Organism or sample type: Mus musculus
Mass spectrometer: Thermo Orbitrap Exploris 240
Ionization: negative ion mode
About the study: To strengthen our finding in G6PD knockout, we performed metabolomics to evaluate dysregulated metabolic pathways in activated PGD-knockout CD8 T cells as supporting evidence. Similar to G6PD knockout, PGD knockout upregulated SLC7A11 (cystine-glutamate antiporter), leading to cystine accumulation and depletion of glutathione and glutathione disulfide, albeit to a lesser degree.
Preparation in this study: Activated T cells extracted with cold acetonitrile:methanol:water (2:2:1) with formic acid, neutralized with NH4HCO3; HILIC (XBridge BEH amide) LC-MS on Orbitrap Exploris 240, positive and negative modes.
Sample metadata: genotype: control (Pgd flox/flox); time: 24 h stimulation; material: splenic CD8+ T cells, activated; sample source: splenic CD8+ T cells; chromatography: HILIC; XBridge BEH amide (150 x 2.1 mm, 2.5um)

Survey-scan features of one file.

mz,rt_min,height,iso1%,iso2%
293.646,2.79,7.5e5,27,-
229.135,2.79,6.9e5,13,-
234.358,2.79,5.8e5,45,-
254.872,2.79,3.6e5,-,-
746.514,2.79,3.4e5,56,-
256.870,2.79,3.3e5,-,-
267.091,2.79,2.8e5,-,-
233.093,2.79,2.0e5,-,-
615.232,2.79,1.5e5,32,-
105.936,2.79,1.5e5,-,-
200.075,2.79,1.3e5,-,-
774.546,2.79,6.2e4,-,-
263.628,2.79,6.1e4,-,-
107.934,2.79,5.6e4,-,-
456.030,2.79,5.0e4,-,-
233.687,2.79,4.0e4,-,-
174.059,2.81,8.2e5,-,-
81.046,2.81,3.5e5,-,-
722.514,2.81,3.3e5,45,-
764.526,2.81,3.0e5,44,-
762.509,2.81,2.5e5,46,-
748.530,2.81,2.2e5,36,-
255.114,2.81,1.9e5,-,-
324.432,2.81,1.8e5,46,-
353.232,2.81,1.5e5,-,-
174.056,2.81,1.4e5,-,-
165.939,2.81,1.2e5,-,-
99.008,2.81,7.8e4,-,-
309.785,2.81,5.8e4,-,-
91.055,2.81,5.6e4,-,-
654.303,2.81,5.0e4,-,-
185.118,2.81,4.9e4,-,-
187.098,2.81,3.7e4,-,-
429.628,2.82,8.4e5,42,-
192.049,2.82,7.9e5,9,5
277.166,2.82,5.3e5,-,-
289.120,2.82,5.3e5,-,-
279.081,2.82,4.0e5,-,-
485.282,2.82,2.7e5,35,-
487.151,2.82,2.4e5,52,-
313.079,2.82,2.4e5,-,-
738.509,2.82,2.2e5,59,22
339.093,2.82,1.7e5,-,-
312.291,2.82,1.4e5,-,-
245.130,2.82,1.3e5,-,-
84.009,2.82,1.2e5,-,-
500.140,2.82,1.2e5,-,-
293.161,2.82,9.5e4,-,-
242.176,2.82,9.2e4,-,-
329.234,2.82,9.0e4,-,-
373.044,2.82,8.8e4,-,-
171.103,2.82,8.7e4,-,-
293.176,2.82,8.3e4,-,-
203.558,2.82,7.8e4,-,-
285.207,2.82,7.6e4,-,-
337.133,2.82,7.2e4,-,-
284.260,2.82,6.9e4,-,-
296.296,2.82,6.8e4,-,-
302.985,2.82,6.8e4,-,-
313.239,2.82,6.4e4,-,-
117.056,2.82,6.3e4,-,-
185.082,2.82,6.3e4,-,-
508.122,2.82,6.2e4,-,-
736.494,2.82,4.9e4,-,-
173.118,2.82,4.5e4,-,-
183.103,2.82,4.1e4,-,-
236.039,2.82,3.9e4,-,-
93.034,2.82,3.8e4,-,-
214.833,2.84,8.1e5,-,-
212.835,2.84,7.5e5,-,-
582.342,2.84,5.6e5,26,-
73.030,2.84,5.0e5,-,-
85.029,2.84,4.5e5,-,-
86.025,2.84,3.5e5,-,-
509.146,2.84,3.4e5,55,-
452.277,2.84,3.0e5,25,-
342.095,2.84,3.0e5,32,-
225.008,2.84,2.8e5,-,-
478.293,2.84,1.7e5,-,-
448.306,2.84,1.6e5,-,-
89.941,2.84,1.6e5,-,-
227.692,2.84,1.5e5,-,-
178.051,2.84,1.4e5,-,-
436.283,2.84,1.4e5,-,-
435.251,2.84,1.3e5,-,-
375.180,2.84,1.2e5,-,-
500.278,2.84,1.0e5,-,-
580.362,2.84,1.0e5,-,-
596.678,2.84,1.0e5,60,-
450.460,2.84,9.7e4,82,-
604.327,2.84,9.2e4,-,-
469.143,2.84,9.0e4,-,-
437.266,2.84,8.8e4,-,-
883.535,2.84,8.3e4,44,-
464.314,2.84,7.0e4,-,-
599.321,2.84,6.9e4,-,-
167.020,2.84,6.4e4,-,-
568.362,2.84,5.5e4,-,-
272.124,2.84,5.2e4,-,-
632.358,2.84,5.1e4,-,-
